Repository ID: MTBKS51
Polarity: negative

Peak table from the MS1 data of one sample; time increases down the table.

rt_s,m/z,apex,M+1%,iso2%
272,596.973,8.1e0,-,-
272,162.975,8.0e0,-,-
272,103.917,1.8e1,-,-
272,168.839,1.7e1,-,-
273,100.932,8.1e0,-,-
273,187.095,7.1e0,-,-
273,168.835,1.1e1,-,-
274,218.871,6.1e0,-,-
276,132.867,7.1e0,-,-
276,174.877,7.1e0,-,-
276,583.198,6.1e0,-,-
277,630.069,1.5e1,-,-
277,172.830,1.3e1,-,-
278,146.938,1.2e1,-,-
278,1013.304,7.1e0,-,-
278,706.032,7.1e0,-,-
279,267.069,2.1e1,-,-
279,372.049,1.4e1,-,-
279,614.104,6.1e0,-,-
280,385.113,5.7e1,-,-
280,102.946,2.0e1,-,-
280,619.109,1.9e1,-,-
280,591.173,6.8e0,-,-
281,537.165,1.8e1,-,-
281,170.834,1.7e1,-,-
282,620.123,4.6e1,29,-
282,137.010,4.4e1,-,-
283,132.868,6.8e0,-,-
284,454.019,3.3e1,-,-
284,372.038,1.1e1,-,-
284,101.024,8.1e0,-,-
284,759.247,8.1e0,-,-
284,352.836,7.1e0,-,-
284,162.981,9.1e0,-,-
285,102.949,2.8e1,-,-
285,581.178,9.1e0,-,-
285,957.370,7.2e0,-,-
285,555.235,1.0e1,-,-
287,137.008,4.6e1,-,-
287,464.066,1.2e1,-,-
287,977.290,2.4e1,-,-
287,125.876,1.3e1,-,-
288,168.839,1.4e1,-,-
288,223.094,1.4e1,-,-
288,463.144,1.4e1,-,-
288,433.216,9.1e0,-,-
288,389.116,4.7e1,-,-
288,534.165,2.7e1,-,-
289,116.927,6.2e1,-,-
289,353.099,3.5e1,-,-
289,225.110,3.2e1,-,-
289,505.148,1.0e1,-,-
290,650.189,1.7e1,-,-
290,510.063,1.4e1,-,-
290,125.872,1.4e1,-,-
290,605.044,8.1e0,-,-
290,127.869,1.0e1,-,-
291,134.984,7.1e0,-,-
291,965.332,4.1e1,-,-
292,479.118,2.0e1,-,-
293,115.920,1.8e1,-,-
293,510.191,4.5e1,-,-
293,770.038,4.4e1,-,-
293,461.950,2.3e1,-,-
294,239.060,6.0e1,-,-
294,748.054,5.8e1,-,-
294,711.137,4.8e1,-,-
294,166.063,4.4e1,-,-
294,442.968,3.6e1,-,-
294,1125.074,3.3e1,-,-
294,223.509,2.9e1,-,-
294,170.837,2.9e1,-,-
294,172.832,2.4e1,-,-
294,1097.099,2.4e1,-,-
294,168.839,2.1e1,-,-
294,485.998,2.0e1,-,-
294,147.044,6.9e1,-,-
294,1071.142,6.2e1,-,-
294,209.043,6.2e1,-,-
294,649.175,5.6e1,-,-
294,1070.136,5.6e1,-,-
294,207.028,5.4e1,-,-
294,801.097,5.3e1,-,-
294,747.059,5.1e1,-,-
294,499.915,4.9e1,-,-
294,719.096,4.7e1,-,-
294,695.144,4.7e1,-,-
294,739.060,4.4e1,-,-
294,1057.175,4.4e1,-,-
294,357.136,4.1e1,-,-
294,1466.126,3.6e1,-,-
294,341.090,3.5e1,-,-
294,764.044,3.5e1,-,-
294,831.993,3.1e1,-,-
294,767.024,3.0e1,-,-
294,170.831,2.4e1,-,-
294,238.052,2.4e1,-,-
294,772.066,2.0e1,-,-
294,193.050,1.9e1,-,-
294,397.977,1.8e1,-,-
